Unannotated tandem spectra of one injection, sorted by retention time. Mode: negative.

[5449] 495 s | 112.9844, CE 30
ion 88.5690: 999

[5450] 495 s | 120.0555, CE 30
ion 96.2502: 70
ion 120.0554: 999

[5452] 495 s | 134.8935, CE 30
ion 80.5363: 10
ion 99.9245: 19
ion 128.0035: 9
ion 134.8936: 999

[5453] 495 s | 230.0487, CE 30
ion 78.6504: 454
ion 98.9120: 402
ion 149.2404: 487
ion 184.0434: 511
ion 202.4674: 489
ion 217.6001: 999
ion 217.6228: 879

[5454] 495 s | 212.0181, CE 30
ion 92.0494: 278
ion 134.0269: 52
ion 136.0425: 185
ion 141.0004: 273
ion 146.0966: 446
ion 148.1121: 999
ion 156.0112: 183
ion 212.0148: 58

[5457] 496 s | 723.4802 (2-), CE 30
ion 152.9950: 81
ion 279.2330: 999
ion 280.2365: 44
ion 415.2259: 114

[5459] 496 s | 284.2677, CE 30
ion 71.0654: 9
ion 78.0066: 7
ion 115.0539: 8
ion 234.2963: 8
ion 284.2678: 999

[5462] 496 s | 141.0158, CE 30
ion 86.2128: 866
ion 117.8243: 999

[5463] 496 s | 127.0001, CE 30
ion 74.6063: 999
ion 117.7561: 944

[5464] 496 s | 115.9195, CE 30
ion 89.0132: 410
ion 99.9246: 162
ion 115.9196: 999

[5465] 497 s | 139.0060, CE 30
ion 77.5104: 41
ion 81.0051: 47
ion 96.9590: 999
ion 139.0061: 393

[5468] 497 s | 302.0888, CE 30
ion 95.4383: 275
ion 155.0275: 272
ion 184.0431: 738
ion 217.6044: 999

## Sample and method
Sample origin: Homo sapiens
Instrument: Thermo Q Exactive HF hybrid Orbitrap
Study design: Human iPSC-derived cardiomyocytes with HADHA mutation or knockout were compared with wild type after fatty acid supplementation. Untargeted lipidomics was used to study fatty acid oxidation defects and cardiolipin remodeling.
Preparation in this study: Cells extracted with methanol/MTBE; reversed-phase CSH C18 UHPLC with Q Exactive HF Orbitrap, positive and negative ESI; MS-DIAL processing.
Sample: genotype: wild type; treatment: fatty acid supplementation; time: 12 days; material: iPSC-derived cardiomyocytes; mass range: lowmz; method: reversed phase C18, negative mode
Data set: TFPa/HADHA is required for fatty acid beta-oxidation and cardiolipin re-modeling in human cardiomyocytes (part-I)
